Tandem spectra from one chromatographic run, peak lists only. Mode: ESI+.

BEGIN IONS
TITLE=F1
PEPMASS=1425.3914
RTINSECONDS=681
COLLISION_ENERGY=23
221.0849 62
225.0430 32
239.0955 55
281.0508 41
299.0621 67
355.0705 100
356.0720 39
415.0357 31
429.0896 49
430.0883 34
END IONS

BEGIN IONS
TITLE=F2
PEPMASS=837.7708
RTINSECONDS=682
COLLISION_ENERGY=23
316.2884 3
538.4888 15
540.5038 4
552.5031 100
566.5187 61
569.4519 8
580.5339 40
583.4705 5
594.5495 14
597.4816 4
END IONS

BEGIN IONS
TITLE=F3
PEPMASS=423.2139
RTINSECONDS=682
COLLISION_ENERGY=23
65.9924 2
66.9085 1
89.0596 2
136.0297 2
172.8070 1
309.0575 2
402.8965 2
423.2141 100
END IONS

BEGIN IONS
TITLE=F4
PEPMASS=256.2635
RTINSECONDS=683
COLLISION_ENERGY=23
256.1860 1
256.2632 100
END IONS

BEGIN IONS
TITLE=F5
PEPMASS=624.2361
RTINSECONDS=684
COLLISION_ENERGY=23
185.0225 96
295.1039 100
480.8996 100
530.4241 83
END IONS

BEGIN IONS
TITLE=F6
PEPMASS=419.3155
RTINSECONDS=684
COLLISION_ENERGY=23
170.2008 72
216.1552 78
244.9142 65
252.0997 87
297.8346 70
318.2304 80
363.1728 100
END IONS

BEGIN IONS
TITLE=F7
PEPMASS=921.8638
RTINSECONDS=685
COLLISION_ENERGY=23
102.1277 100
121.1155 4
149.1148 5
384.0385 5
628.5262 4
656.3781 5
841.5038 4
END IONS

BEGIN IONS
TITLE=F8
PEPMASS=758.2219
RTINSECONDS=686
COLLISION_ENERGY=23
184.0734 23
221.0846 15
239.0951 16
281.0512 38
299.0616 100
355.0702 44
359.0284 32
415.0365 48
429.0883 58
503.1074 56
END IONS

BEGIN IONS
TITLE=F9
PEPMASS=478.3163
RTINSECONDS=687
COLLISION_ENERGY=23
184.2164 91
195.2318 84
200.1833 85
233.9091 95
344.3986 98
455.0272 100
END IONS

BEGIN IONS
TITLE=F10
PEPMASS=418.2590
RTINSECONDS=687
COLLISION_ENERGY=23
101.9698 99
109.8954 85
167.9539 98
352.2172 100
END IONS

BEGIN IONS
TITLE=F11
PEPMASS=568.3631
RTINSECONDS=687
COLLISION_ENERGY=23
101.8498 81
127.0143 75
202.9789 86
206.2028 81
395.6922 87
483.2718 100
END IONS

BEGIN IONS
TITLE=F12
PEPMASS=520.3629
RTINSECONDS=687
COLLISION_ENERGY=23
64.9775 59
70.0190 44
202.0658 100
202.0890 93
314.7823 58
468.9626 51
END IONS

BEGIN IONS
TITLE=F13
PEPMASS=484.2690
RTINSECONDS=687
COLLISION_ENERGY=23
78.9744 8
133.0858 11
187.2339 8
203.1354 8
222.9253 8
249.1024 8
399.1784 24
406.4701 8
467.3565 17
484.2754 100
END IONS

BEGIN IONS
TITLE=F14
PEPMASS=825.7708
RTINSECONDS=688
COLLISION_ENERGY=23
526.4874 10
538.4866 10
540.5029 100
552.5027 6
554.5177 19
557.4539 7
566.5178 10
580.5339 46
582.5513 7
594.5494 7
END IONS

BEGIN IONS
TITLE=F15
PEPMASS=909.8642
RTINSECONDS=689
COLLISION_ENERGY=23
102.1277 100
123.1096 2
237.2463 2
364.7031 2
825.6934 4
END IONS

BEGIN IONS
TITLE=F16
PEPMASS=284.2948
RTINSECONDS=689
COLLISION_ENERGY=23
284.2946 100
END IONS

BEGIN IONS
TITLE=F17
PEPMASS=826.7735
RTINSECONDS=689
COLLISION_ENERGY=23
527.4909 17
539.4907 15
540.5024 65
541.5062 100
554.5190 15
555.5221 34
569.5376 14
580.5349 24
581.5374 50
583.5539 13
END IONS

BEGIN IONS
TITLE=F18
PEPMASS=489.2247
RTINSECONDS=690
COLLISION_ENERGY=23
55.0197 1
80.1126 1
209.1218 1
377.1881 2
418.9977 2
433.2508 4
489.2254 100
END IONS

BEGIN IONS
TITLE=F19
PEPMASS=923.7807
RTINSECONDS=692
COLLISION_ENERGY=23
102.1279 100
178.0085 65
329.9297 58
642.5811 66
643.0863 57
780.5190 58
END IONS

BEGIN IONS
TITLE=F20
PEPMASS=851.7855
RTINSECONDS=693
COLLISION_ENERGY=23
251.2366 2
552.5038 8
566.5186 100
567.5220 5
580.5342 55
581.5373 4
583.4702 6
594.5510 4
597.4844 4
END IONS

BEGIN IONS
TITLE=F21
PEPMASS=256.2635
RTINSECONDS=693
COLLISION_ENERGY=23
256.1856 1
256.2633 100
END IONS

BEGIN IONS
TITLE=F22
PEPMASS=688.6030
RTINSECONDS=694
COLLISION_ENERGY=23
103.0130 21
103.9197 20
133.0861 26
431.0879 40
473.4460 22
688.6073 100
END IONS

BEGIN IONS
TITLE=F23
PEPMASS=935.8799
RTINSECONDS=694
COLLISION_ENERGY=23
102.1276 100
103.1314 3
228.9996 2
296.8055 2
439.1758 2
565.8369 2
753.0885 2
851.7116 2
END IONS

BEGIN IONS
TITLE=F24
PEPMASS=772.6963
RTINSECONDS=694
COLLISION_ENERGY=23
102.1278 35
184.0734 100
239.0957 30
295.1037 21
335.8982 14
341.2543 15
369.1219 25
569.6563 18
599.4460 15
END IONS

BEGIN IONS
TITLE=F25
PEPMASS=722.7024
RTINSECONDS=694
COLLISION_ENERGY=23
88.8896 1
164.0178 1
191.0626 1
283.2625 2
311.2957 1
320.3596 1
351.8590 1
466.4616 3
576.5957 1
722.7018 100
END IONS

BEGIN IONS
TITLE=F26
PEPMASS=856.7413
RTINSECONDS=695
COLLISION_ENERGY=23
204.2487 1
557.8607 1
566.5200 1
588.5018 3
602.5147 1
838.8900 1
856.7407 100
END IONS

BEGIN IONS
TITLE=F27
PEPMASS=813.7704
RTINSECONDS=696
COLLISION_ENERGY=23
514.4874 21
526.4872 100
528.5032 90
540.5034 65
542.5178 37
554.5197 23
568.5344 92
582.5497 46
585.4837 14
596.5638 17
END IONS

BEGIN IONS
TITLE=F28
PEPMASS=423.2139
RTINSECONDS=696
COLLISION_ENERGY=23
82.0952 2
89.0597 3
133.0856 2
170.0717 1
423.2141 100
END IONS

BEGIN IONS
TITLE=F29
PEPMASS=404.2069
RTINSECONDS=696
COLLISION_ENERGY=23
102.9605 99
229.9052 92
281.2395 99
330.8700 100
END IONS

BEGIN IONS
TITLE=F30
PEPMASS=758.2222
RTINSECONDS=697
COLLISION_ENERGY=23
184.0735 20
239.0949 18
281.0506 28
299.0617 100
341.0185 15
355.0701 39
359.0283 38
415.0367 44
429.0887 62
503.1071 61
END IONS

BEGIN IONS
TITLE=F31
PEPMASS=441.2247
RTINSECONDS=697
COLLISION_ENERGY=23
65.9047 1
74.0126 1
382.6966 1
441.2244 100
END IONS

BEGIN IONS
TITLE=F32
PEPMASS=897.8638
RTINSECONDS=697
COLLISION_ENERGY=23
102.1277 42
261.2210 3
263.2373 3
597.4882 7
598.4904 16
599.5028 50
600.5062 100
601.5156 13
602.5214 16
880.7448 9
END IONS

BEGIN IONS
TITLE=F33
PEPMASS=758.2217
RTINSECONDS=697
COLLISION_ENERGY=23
184.0733 66
281.0511 47
299.0616 100
300.0622 57
355.0701 46
359.0272 42
415.0371 37
429.0883 52
430.0889 55
504.1089 63
END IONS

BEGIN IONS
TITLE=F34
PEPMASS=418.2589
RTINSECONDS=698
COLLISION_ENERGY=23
50.5833 73
54.2660 76
70.3673 91
70.3995 89
128.3035 77
147.6388 100
180.7050 75
286.7266 94
288.5872 90
END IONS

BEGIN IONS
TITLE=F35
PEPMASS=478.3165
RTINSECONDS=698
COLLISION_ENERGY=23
64.8986 80
134.8863 79
137.9287 80
138.9729 77
141.0616 80
144.8988 74
221.7977 85
247.2435 74
276.8062 78
367.4160 100
END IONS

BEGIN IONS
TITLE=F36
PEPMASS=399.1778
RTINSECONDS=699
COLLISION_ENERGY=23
116.1068 1
134.1174 2
380.3529 1
381.3564 1
399.1776 100
END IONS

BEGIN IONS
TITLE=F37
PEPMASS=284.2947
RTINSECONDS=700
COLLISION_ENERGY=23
284.2946 100
END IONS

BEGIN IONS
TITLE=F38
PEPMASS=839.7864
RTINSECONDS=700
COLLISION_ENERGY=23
540.5032 36
552.5034 16
554.5186 100
557.4536 4
566.5184 23
568.5342 43
571.4691 4
580.5346 19
582.5484 4
594.5512 27
END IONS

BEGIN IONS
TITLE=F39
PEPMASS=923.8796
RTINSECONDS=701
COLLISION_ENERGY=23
102.1276 100
839.7125 2
END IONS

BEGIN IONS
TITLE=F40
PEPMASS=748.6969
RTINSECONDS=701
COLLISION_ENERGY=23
106.9588 42
115.0156 40
133.0861 48
184.0735 100
274.2051 44
389.7198 45
563.5023 77
598.1927 45
603.6950 44
628.5052 40
END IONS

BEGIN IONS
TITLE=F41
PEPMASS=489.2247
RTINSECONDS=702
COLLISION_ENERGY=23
58.9949 1
75.8894 1
117.8697 1
247.2527 1
336.6571 1
377.1890 1
418.9962 2
433.2482 2
489.2253 100
END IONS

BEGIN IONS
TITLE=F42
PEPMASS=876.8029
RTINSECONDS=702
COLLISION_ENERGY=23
185.9192 25
566.5192 25
575.5020 38
577.5162 100
578.5177 32
591.5249 52
592.5356 64
597.4838 52
601.5139 24
621.4859 31
END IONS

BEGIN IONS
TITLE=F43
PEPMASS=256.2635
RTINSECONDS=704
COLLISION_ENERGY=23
256.2632 100
END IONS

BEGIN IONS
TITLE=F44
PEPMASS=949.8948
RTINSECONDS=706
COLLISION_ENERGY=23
102.1276 100
END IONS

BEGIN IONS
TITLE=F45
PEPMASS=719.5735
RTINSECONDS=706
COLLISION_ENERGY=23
351.2294 16
719.5726 100
END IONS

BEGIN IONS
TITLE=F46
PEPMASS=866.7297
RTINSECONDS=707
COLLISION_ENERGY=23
251.2367 1
566.5187 5
567.5221 8
580.5342 32
581.5375 58
594.5499 4
595.5532 7
597.4869 1
598.4887 3
866.7290 100
END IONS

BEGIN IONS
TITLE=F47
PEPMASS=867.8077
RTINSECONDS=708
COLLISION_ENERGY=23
566.5198 6
567.5227 17
568.5230 15
580.5334 32
581.5376 94
582.5410 100
595.5531 15
596.5558 16
598.4904 5
599.4907 8
END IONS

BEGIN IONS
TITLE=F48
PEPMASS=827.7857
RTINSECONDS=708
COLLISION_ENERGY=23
528.5027 17
540.5027 100
542.5187 82
543.5237 4
554.5187 34
556.5334 11
568.5342 22
571.4698 6
582.5497 94
596.5650 6
END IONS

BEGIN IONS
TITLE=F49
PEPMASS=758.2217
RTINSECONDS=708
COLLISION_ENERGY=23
184.0732 21
221.0849 15
239.0952 17
281.0507 33
299.0614 100
355.0697 41
359.0282 37
415.0367 41
429.0887 58
503.1071 59
END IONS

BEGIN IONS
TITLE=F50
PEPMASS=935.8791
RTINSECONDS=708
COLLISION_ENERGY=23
102.1277 100
422.2656 12
589.5173 23
590.5219 58
650.5203 16
845.2421 12
845.7221 14
867.7359 52
877.7269 26
922.2487 17
END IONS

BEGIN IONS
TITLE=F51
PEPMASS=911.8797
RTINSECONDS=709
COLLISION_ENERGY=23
102.1277 100
827.7106 2
END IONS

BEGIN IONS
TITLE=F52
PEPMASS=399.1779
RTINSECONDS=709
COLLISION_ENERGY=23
116.1070 1
134.1176 2
380.3528 1
381.3570 1
399.1776 100
END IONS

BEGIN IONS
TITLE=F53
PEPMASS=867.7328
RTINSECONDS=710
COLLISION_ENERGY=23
567.5214 3
568.5253 3
580.5338 8
581.5374 23
582.5405 20
595.5543 3
596.5531 3
598.4877 2
599.4908 2
867.7325 100
END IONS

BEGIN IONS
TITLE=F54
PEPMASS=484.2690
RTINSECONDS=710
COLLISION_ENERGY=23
89.0598 14
102.1244 8
107.9669 11
126.0955 10
133.0861 14
133.1536 9
324.3114 11
399.1774 18
467.3589 18
484.2749 100
END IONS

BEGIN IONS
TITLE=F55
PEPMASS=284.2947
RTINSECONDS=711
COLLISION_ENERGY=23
284.2947 100
END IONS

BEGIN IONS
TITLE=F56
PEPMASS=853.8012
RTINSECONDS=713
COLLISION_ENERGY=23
540.5068 3
554.5184 20
566.5187 42
568.5342 100
569.5379 4
580.5342 32
582.5498 42
594.5508 6
597.4864 3
608.5659 6
END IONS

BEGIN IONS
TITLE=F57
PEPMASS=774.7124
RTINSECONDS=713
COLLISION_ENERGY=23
102.1276 63
184.0733 100
202.0888 22
299.1902 15
301.1128 16
361.1682 13
441.2270 15
448.1635 14
490.7120 14
768.0627 13
END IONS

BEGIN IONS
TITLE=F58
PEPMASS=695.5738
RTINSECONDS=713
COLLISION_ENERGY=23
327.2296 13
695.5734 100
END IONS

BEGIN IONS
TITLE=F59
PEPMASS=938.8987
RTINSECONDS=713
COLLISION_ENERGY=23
102.1277 100
103.1309 9
853.7266 7
854.7294 2
870.7587 7
END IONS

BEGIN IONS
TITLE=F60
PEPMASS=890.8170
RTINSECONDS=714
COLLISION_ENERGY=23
147.9557 29
165.0750 31
303.3275 29
579.5272 48
581.5376 41
598.1155 31
605.5399 58
606.5513 100
811.1111 32
END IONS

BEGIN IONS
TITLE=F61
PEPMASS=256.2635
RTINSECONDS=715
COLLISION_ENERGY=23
256.1858 1
256.2632 100
END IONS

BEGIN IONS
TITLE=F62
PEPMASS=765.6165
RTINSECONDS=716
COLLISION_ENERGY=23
102.1277 26
103.1313 7
158.9862 4
184.0733 100
205.0005 3
318.1821 4
443.6823 4
553.0048 4
650.1462 4
664.4586 4
END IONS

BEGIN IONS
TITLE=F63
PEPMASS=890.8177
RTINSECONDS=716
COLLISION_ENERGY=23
580.5345 28
581.5374 53
592.5330 15
593.5387 29
594.5500 17
595.5543 25
606.5497 53
607.5533 100
608.5609 7
875.7949 6
END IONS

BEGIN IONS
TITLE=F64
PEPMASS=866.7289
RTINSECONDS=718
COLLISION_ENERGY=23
330.3046 2
569.5392 2
578.5189 3
579.5208 4
580.5352 10
581.5377 16
582.5492 3
583.5530 5
598.4880 3
866.7289 100
END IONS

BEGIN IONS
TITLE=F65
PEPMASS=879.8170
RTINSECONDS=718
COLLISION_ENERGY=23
566.5191 4
580.5342 61
581.5365 2
594.5498 100
595.5529 4
597.4847 4
608.5652 9
611.4995 3
END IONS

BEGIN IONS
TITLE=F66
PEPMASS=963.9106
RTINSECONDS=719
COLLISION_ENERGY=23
102.1277 100
879.7424 3
END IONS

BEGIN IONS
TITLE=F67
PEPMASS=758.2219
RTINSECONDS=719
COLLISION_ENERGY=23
184.0734 16
221.0842 15
239.0950 22
281.0507 32
299.0615 100
355.0702 40
359.0285 34
415.0363 40
429.0887 58
503.1065 54
END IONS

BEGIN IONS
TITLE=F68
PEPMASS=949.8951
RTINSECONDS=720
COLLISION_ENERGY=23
102.1277 100
108.1223 7
179.8398 7
323.1627 8
603.5346 26
604.5368 54
650.5213 31
781.9243 8
881.7482 44
891.7386 12
END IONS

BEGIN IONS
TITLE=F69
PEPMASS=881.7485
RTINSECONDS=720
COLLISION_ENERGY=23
580.5342 5
581.5375 13
582.5404 11
594.5493 8
595.5532 21
596.5565 18
609.5676 2
610.5724 1
613.5097 2
881.7484 100
END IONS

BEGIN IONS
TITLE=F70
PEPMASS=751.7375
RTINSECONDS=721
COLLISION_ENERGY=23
88.1121 1
184.0735 1
283.2630 2
284.2667 1
494.4908 2
495.4952 3
751.7364 100
END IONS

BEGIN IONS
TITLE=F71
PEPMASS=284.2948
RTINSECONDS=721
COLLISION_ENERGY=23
284.2946 100
END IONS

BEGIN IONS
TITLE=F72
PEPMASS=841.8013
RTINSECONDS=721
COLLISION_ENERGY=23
528.5038 4
542.5189 33
554.5186 100
555.5219 4
556.5341 56
568.5345 72
570.5497 23
571.4681 3
582.5498 40
596.5658 30
END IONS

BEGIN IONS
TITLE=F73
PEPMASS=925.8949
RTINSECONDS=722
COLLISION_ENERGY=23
102.1276 100
202.0656 2
577.5181 3
578.5212 5
626.5215 4
640.5406 3
841.7264 2
END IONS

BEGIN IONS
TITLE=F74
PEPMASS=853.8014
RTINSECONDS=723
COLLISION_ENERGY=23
318.3050 6
332.3209 9
554.5190 11
566.5186 52
568.5345 100
570.5491 8
580.5339 23
582.5500 47
585.4852 11
596.5663 17
END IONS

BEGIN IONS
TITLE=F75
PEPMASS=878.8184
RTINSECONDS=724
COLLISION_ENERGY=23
577.5137 13
578.5157 14
579.5260 31
580.5334 53
582.5513 14
591.5270 19
592.5322 33
593.5418 54
594.5497 100
597.4833 12
END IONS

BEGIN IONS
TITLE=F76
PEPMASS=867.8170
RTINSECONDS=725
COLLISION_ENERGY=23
251.2368 2
554.5193 3
568.5345 28
580.5344 56
581.5397 2
582.5499 100
583.5540 3
594.5498 13
596.5659 9
END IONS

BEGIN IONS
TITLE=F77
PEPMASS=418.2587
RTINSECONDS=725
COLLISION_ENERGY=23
54.9197 100
68.9539 86
82.9105 80
104.9328 84
107.0832 80
160.0327 96
227.0150 85
367.1836 89
END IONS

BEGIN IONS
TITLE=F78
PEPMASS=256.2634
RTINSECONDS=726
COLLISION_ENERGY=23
256.1860 1
256.2633 100
END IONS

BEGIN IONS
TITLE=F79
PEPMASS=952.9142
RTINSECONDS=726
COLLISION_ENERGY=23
102.1277 100
103.1310 10
867.7413 4
884.7703 4
END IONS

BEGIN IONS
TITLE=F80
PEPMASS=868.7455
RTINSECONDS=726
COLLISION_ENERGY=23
568.5342 10
569.5380 13
580.5341 24
581.5377 40
582.5497 45
583.5533 72
594.5500 4
595.5536 8
597.5695 5
868.7446 100
END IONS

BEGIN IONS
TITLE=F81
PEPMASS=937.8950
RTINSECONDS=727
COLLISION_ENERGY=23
102.1276 58
117.9699 13
415.3803 13
591.5363 27
592.5387 34
638.5153 15
691.4464 13
869.7488 100
879.7428 57
880.7413 20
END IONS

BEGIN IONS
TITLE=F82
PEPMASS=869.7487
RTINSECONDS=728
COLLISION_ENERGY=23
569.5379 6
570.5413 5
580.5342 7
581.5377 19
582.5446 27
583.5533 34
584.5567 29
595.5535 3
596.5590 4
869.7488 100
END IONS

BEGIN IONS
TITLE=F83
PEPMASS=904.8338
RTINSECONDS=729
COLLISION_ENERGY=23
311.2947 19
594.5507 36
595.5527 78
606.5485 50
607.5530 93
609.5689 25
620.5646 38
621.5692 100
624.5048 40
626.5193 26
END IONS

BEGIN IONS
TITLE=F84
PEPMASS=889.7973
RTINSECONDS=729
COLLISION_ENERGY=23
575.5033 8
576.5075 16
589.5182 53
590.5225 100
591.5264 6
602.5215 5
603.5336 27
604.5380 72
604.5958 5
618.5540 8
END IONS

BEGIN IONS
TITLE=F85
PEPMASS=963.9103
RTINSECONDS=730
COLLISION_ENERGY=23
102.1276 100
103.1311 3
186.8594 3
199.1588 3
259.2416 3
550.5632 3
796.1581 3
905.6472 4
905.7525 19
906.7659 6
END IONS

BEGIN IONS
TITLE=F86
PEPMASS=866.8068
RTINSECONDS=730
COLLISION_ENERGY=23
567.5253 11
568.5341 13
577.5137 8
578.5171 11
579.5270 40
580.5333 69
581.5426 53
582.5497 100
594.5478 8
596.5659 7
END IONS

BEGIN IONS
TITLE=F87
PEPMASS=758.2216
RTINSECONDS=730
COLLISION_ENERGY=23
184.0738 16
221.0847 16
239.0953 23
281.0510 37
299.0618 100
355.0695 47
359.0281 44
415.0365 44
429.0886 67
503.1071 61
END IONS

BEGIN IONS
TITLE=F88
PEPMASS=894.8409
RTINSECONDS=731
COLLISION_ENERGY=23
580.5345 16
581.5378 28
594.5498 52
595.5533 100
597.4871 10
599.5016 6
608.5653 47
609.5688 90
612.5042 5
623.5851 6
END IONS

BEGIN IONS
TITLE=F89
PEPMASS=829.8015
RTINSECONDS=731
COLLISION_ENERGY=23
537.4876 4
542.5185 100
543.5209 3
551.5024 8
556.5345 29
559.4688 12
570.5498 16
573.4846 21
584.5657 32
601.5159 5
END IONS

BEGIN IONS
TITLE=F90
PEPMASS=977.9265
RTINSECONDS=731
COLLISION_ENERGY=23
102.1277 100
END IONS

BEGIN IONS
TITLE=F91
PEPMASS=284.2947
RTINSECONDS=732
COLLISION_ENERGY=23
284.2946 100
END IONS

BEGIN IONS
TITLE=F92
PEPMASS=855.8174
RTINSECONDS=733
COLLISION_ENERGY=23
556.5345 12
568.5345 100
569.5385 4
570.5502 54
573.4849 2
582.5501 67
584.5657 13
596.5658 9
599.5009 5
610.5809 3
END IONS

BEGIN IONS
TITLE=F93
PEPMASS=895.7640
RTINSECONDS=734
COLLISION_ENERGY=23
581.5380 4
582.5405 5
594.5491 5
595.5532 15
596.5563 14
599.5025 2
608.5627 6
609.5685 16
610.5715 17
895.7640 100
END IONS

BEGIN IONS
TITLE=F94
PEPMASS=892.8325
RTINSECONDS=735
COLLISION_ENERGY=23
579.5266 16
580.5333 29
582.5483 14
592.5302 14
593.5420 43
594.5497 87
605.5421 17
606.5472 34
607.5563 45
608.5653 100
END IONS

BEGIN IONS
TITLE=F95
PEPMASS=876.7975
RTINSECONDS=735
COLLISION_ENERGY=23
577.5186 53
578.5224 100
579.5286 6
589.5188 9
590.5230 27
591.5323 15
592.5373 26
603.5330 21
604.5374 43
606.5533 6
END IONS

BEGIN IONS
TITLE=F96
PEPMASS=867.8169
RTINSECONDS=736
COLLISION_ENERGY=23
251.2373 5
330.3050 5
332.3204 8
568.5359 7
580.5343 46
582.5499 100
584.5658 8
596.5659 7
597.4855 6
599.4997 6
END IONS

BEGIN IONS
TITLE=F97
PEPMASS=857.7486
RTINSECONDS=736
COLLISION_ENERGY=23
568.5345 5
569.5375 14
570.5423 15
571.5532 8
572.5565 7
582.5509 3
583.5529 9
584.5566 9
585.5698 2
857.7482 100
END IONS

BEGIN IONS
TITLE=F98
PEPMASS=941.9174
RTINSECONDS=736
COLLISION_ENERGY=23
102.1277 100
103.1309 16
174.8812 2
686.6790 2
694.0164 2
726.5284 2
856.7446 22
857.7488 6
873.7816 3
END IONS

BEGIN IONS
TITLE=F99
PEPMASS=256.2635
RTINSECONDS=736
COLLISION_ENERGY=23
256.1859 1
256.2632 100
END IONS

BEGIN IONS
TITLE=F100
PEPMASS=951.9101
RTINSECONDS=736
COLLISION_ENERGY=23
102.1276 100
128.0416 2
135.0826 3
409.0099 3
492.6843 2
604.5359 5
630.5521 3
883.7617 3
893.7559 19
894.7617 3
END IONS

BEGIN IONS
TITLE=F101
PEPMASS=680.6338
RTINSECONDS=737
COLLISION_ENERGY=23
168.9941 92
226.2504 88
345.3633 82
437.0157 100
489.8321 91
541.8329 92
568.1105 99
END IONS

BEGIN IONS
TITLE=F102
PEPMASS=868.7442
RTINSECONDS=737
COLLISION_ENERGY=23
251.2370 2
332.3197 2
580.5347 7
581.5369 11
582.5497 14
583.5535 26
595.5527 2
597.5693 3
600.5012 2
868.7447 100
END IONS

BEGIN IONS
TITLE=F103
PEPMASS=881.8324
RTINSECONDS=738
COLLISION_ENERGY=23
568.5345 13
580.5343 3
582.5497 100
583.5542 3
594.5496 92
595.5528 5
596.5652 88
597.5689 4
599.5005 4
608.5654 14
END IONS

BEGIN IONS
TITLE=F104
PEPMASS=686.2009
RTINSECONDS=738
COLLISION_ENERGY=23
317.2455 24
355.0702 30
356.0706 18
357.0675 33
359.0280 26
361.0259 30
429.0885 54
430.0897 40
431.0860 100
686.1978 23
END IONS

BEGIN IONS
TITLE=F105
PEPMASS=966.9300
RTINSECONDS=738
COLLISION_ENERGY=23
102.1277 100
103.1310 11
881.7561 7
898.7881 3
END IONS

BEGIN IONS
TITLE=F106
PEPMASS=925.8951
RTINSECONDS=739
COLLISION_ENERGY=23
579.5346 57
580.5375 100
589.5216 28
603.5331 15
615.5340 23
627.5347 51
629.5496 16
638.5219 39
641.5493 37
857.7471 56
END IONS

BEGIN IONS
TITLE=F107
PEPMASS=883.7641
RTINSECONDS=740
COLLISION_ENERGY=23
582.5492 10
583.5533 29
584.5566 20
594.5499 9
595.5533 26
596.5587 27
597.5688 25
598.5719 21
609.5682 2
883.7640 100
END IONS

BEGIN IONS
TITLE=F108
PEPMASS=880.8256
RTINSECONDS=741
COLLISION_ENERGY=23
579.5269 19
580.5299 26
581.5423 71
582.5498 85
591.5270 10
592.5304 15
593.5422 62
594.5494 100
595.5581 55
596.5653 86
END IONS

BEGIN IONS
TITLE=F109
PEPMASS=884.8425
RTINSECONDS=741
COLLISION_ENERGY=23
582.5481 11
583.5529 50
584.5569 85
585.5596 70
594.5506 9
595.5533 47
596.5572 94
597.5631 100
598.5715 78
599.5762 64
END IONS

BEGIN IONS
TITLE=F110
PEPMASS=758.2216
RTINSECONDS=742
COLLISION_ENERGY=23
149.0450 14
239.0945 19
281.0507 31
299.0616 100
341.0179 17
355.0695 40
359.0285 32
415.0368 33
429.0880 62
503.1064 57
END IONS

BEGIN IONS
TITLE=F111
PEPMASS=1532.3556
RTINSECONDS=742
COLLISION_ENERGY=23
153.1927 4
165.4746 4
217.2406 4
266.2494 4
319.1691 4
635.5049 4
881.7566 84
882.7600 100
END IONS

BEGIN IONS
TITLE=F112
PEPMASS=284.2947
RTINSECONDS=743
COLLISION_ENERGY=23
284.2946 100
END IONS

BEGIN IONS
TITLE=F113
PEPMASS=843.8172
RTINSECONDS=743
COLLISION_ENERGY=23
542.5193 4
551.5021 3
556.5343 100
557.5370 2
570.5499 81
571.5535 3
573.4842 6
584.5652 18
587.5025 6
598.5820 2
END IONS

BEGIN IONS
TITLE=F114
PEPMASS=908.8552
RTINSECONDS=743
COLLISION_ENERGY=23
102.1277 7
580.5330 9
581.5372 11
594.5501 25
595.5535 57
608.5657 54
609.5687 100
622.5818 31
623.5844 60
626.5208 11
END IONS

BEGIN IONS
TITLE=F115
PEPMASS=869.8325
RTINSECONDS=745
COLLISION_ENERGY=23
556.5349 2
568.5332 2
570.5500 18
582.5496 100
583.5537 3
584.5652 33
596.5652 19
END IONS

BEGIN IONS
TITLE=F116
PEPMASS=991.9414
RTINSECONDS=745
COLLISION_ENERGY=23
264.0754 24
477.3860 23
519.2966 24
642.1291 24
907.7694 100
END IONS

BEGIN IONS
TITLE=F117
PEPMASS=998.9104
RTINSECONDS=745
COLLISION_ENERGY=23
202.0888 100
219.2077 56
442.2311 52
560.8732 48
668.3428 54
785.4406 62
931.7761 69
END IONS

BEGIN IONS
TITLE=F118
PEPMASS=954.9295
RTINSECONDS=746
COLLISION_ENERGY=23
102.1276 100
103.1309 13
869.7543 5
886.7885 4
END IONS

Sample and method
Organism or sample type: Homo sapiens
Instrument: Thermo Orbitrap Exploris 240
Time: 72 hours post infection
Material: cultured fibroblast cells
Strain: HFF-hTERT fibroblasts
Treatment: HCMV infection (TB40/E-GFP)
Title: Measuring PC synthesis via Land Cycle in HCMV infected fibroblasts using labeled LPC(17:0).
